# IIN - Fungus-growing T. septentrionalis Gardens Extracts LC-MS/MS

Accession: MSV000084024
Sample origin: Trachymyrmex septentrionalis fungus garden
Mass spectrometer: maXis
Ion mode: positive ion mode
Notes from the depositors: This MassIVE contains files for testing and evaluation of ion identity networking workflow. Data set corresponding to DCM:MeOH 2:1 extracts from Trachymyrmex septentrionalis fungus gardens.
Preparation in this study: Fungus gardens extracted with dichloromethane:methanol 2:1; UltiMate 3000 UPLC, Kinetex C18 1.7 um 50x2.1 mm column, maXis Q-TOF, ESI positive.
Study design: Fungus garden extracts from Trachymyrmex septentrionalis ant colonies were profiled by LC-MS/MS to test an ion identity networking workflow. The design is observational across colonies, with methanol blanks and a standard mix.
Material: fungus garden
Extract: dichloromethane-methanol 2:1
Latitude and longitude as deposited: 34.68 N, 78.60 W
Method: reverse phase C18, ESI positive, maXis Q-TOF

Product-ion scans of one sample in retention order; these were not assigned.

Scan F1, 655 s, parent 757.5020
        mass       height
    195.0049          100
    563.4991           28
     95.0918           27
    116.0917           23
    252.1031           22
    705.4904           19
    591.4838           19
    642.4337           19
    383.0901           18
    279.1394           17

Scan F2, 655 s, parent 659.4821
        mass       height
    591.4848          100
    592.4865           38
    493.2928           18
    523.4665           17
    168.1028           14
    132.0878           14
    593.4729           14
    458.4341           12
    391.2696           11
    657.5467           11

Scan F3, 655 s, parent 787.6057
        mass       height
    787.6039          100
    725.5390            5
    123.0875            5
    464.2010            5
    101.0695            4
    435.7604            4
    769.1473            4
    216.0875            4
    591.4907            4
    740.4310            4

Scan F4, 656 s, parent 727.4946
        mass       height
    725.5358          100
    685.4325           61
    591.4885           56
    164.0091           54
    686.4436           53
    563.4941           36
    585.4792           33
    137.0693           30
    707.1496           29
    706.4914           26

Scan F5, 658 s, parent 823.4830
        mass       height
    563.4595          100
    725.1470           90
    821.8987           79
    724.7768           73
    299.0073           62
    352.3090           60
    311.2279           56
    371.3464           54
    714.5426           54
    271.0979           53

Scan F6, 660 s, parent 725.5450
        mass       height
    725.5342          100
    683.4552           67
    585.4625           42
    603.5181           39
    196.0975           31
    563.5082           30
    709.4615           28
    153.1278           25
    163.9895           25
    429.2550           23

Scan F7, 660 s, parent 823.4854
        mass       height
    739.3784          100
    819.6505           90
    235.0153           89
    283.0711           85
    411.3217           81
    819.8414           80
    687.5436           75
    117.9703           69
    797.5259           67
    288.9599           66

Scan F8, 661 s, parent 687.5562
        mass       height
    137.0704          100
    685.4388           51
    573.4896           27
    115.0818           20
    201.0360           19
    351.2897           18
    505.3389           15
    138.0758           13
    574.4916           12
    323.1514           11

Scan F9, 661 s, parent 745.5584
        mass       height
    745.5620          100
    743.5713           76
    195.0060           35
    743.4819           22
    603.5281           20
    633.4465           19
    633.4141           18
    521.2888           16
    124.9365            9
    180.9612            9

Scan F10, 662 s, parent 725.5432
        mass       height
    563.4764          100
    164.0076           93
    723.5355           91
    234.1123           84
    429.2596           66
    585.4540           63
    563.5318           60
    222.1104           57
    177.0608           56
    239.2379           55

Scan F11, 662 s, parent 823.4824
        mass       height
    823.4929          100
    821.7382           17
    687.5395           11
    229.1517            9
    423.0948            9
    636.9448            9
    224.0329            9
    737.3809            8
    707.5526            8
    184.8941            8

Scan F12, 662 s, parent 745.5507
        mass       height
    195.0071          100
    743.5812           68
    633.4208           36
    743.6791           25
    297.1967           25
    158.9721           21
    635.4203           19
    193.1960           17
    120.9680           16
    202.1308           16
